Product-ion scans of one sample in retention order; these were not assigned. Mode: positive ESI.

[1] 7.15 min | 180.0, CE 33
# M/Z;rel_int
163.1;100
133.0;58
134.0;49
162.0;18
135.1;17
161.0;14
132.2;13
151.0;6
123.0;4
179.9;3
152.0;3
144.9;2

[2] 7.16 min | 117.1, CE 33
# M/Z;rel_int
83.9;100
117.0;47
98.9;24
60.8;19
99.9;9
85.0;9
97.8;6
87.9;5
70.0;4
73.9;4
72.0;3
88.9;3

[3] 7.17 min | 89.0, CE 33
# M/Z;rel_int
89.0;100
60.9;15

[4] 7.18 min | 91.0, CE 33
# M/Z;rel_int
90.9;100
73.0;10
61.9;2
60.9;1
72.0;1

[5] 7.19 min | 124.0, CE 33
# M/Z;rel_int
106.9;100
123.9;68
67.9;5
78.9;2
95.0;2

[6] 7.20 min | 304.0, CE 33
# M/Z;rel_int
286.9;100
199.1;21
111.1;3

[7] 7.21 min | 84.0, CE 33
# M/Z;rel_int
83.9;100

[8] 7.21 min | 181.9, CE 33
# M/Z;rel_int
134.0;100
133.0;45
135.0;38
164.0;19
163.2;7
136.1;5
162.0;4
165.1;3
161.0;2

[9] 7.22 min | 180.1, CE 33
# M/Z;rel_int
134.1;100
163.1;90
133.1;78
135.1;22
161.9;16
160.9;10
132.1;10
150.9;5
152.0;3
180.3;3
123.0;3

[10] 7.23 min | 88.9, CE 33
# M/Z;rel_int
88.9;100
60.8;18
71.0;1

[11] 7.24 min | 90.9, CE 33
# M/Z;rel_int
90.9;100
72.9;15
61.9;2
60.8;1

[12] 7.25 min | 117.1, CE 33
# M/Z;rel_int
83.9;100
117.0;43
99.0;21
60.8;19
84.9;10
99.9;9
97.8;7
87.9;6
74.0;5
71.9;4
70.0;3
88.9;3
55.8;3
71.0;2
74.9;2

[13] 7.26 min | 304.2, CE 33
# M/Z;rel_int
286.8;100
199.0;15

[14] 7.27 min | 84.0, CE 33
# M/Z;rel_int
83.8;100
82.9;2

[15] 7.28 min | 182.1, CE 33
# M/Z;rel_int
134.0;100
133.0;49
135.1;43
164.0;21
163.2;9
136.0;5
165.1;5
162.0;3

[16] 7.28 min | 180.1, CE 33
# M/Z;rel_int
163.0;100
134.0;70
133.0;70
162.0;22
135.0;18
132.2;15
160.9;12
151.0;5
180.1;4
123.0;3
152.0;3
145.0;2

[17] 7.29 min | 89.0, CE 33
# M/Z;rel_int
88.9;100
60.8;17

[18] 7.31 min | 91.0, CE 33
# M/Z;rel_int
90.9;100
72.9;17
61.9;2
60.9;1

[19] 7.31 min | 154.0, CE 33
# M/Z;rel_int
135.7;100
106.9;4
125.1;4
109.0;4
153.9;4
137.1;3
94.9;3
126.0;3

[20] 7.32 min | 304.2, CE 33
# M/Z;rel_int
286.9;100
199.1;17
286.1;13

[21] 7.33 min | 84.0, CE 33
# M/Z;rel_int
83.9;100

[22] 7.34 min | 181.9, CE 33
# M/Z;rel_int
134.0;100
132.9;47
134.9;40
164.0;17
163.2;9
136.0;5
162.0;3
165.0;3
160.9;2

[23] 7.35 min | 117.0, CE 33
# M/Z;rel_int
83.8;100
117.0;48
99.0;23
60.9;17
84.9;10
100.0;10
88.0;6
98.0;6
70.0;5
73.8;4
89.0;4
71.9;3
74.8;2

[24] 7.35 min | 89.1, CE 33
# M/Z;rel_int
88.9;100
60.8;18
71.0;1

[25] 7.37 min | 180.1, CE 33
# M/Z;rel_int
163.0;100
134.1;83
133.1;79
135.0;23
162.0;18
132.1;17
161.0;13
150.9;4
123.0;4
152.0;3
180.0;3
136.0;2

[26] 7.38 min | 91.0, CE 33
# M/Z;rel_int
90.9;100
72.9;14
61.9;3
60.7;2
74.9;1

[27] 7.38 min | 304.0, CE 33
# M/Z;rel_int
286.8;100
199.1;19
285.3;3
110.9;2

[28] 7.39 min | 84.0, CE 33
# M/Z;rel_int
83.8;100
54.9;1

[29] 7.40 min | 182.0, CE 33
# M/Z;rel_int
133.9;100
133.0;48
135.0;35
163.9;16
163.3;9
136.0;5
162.0;4
165.0;3
161.0;2

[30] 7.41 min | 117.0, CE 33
# M/Z;rel_int
83.9;100
117.1;52
98.9;23
60.8;19
99.9;12
84.9;10
87.9;7
97.8;7
74.0;7
69.9;5
88.8;4
71.9;3
74.9;3
71.0;3
55.9;3

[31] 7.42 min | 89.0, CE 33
# M/Z;rel_int
88.8;100
60.9;17

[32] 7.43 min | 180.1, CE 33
# M/Z;rel_int
162.9;100
134.0;87
133.1;75
161.9;20
135.0;20
132.0;15
160.9;13
122.9;4
150.8;4
180.0;4
152.0;3
144.8;3

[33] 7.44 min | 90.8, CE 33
# M/Z;rel_int
90.9;100
72.8;16
62.0;2
60.9;1

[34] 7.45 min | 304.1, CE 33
# M/Z;rel_int
286.9;100
199.1;18
286.2;18

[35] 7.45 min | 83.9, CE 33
# M/Z;rel_int
83.9;100

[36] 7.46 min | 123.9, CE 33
# M/Z;rel_int
107.0;100
123.9;78
67.8;7
106.0;6
95.0;5
78.9;3

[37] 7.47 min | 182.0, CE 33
# M/Z;rel_int
134.1;100
133.0;52
135.2;36
164.0;17
163.1;6
136.1;5
162.0;4
165.1;3
161.0;2

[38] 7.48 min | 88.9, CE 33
# M/Z;rel_int
88.9;100
61.0;14

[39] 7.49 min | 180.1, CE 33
# M/Z;rel_int
133.9;100
132.9;76
163.1;70
135.0;25
162.1;17
132.1;12
161.0;11
151.3;4
180.1;3
123.0;3

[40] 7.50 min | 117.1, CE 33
# M/Z;rel_int
83.9;100
116.9;44
99.0;27
60.9;19
100.0;13
84.9;10
97.9;8
87.8;6
70.0;6
74.1;6
88.9;5
72.0;3
75.0;2

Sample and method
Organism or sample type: Nicotiana tabacum
Material: leaf
Strain: White Burley
Method: LC-MS positive ion mode, Thermo LTQ
Project: M-CMV infected Nicotiana tabacum
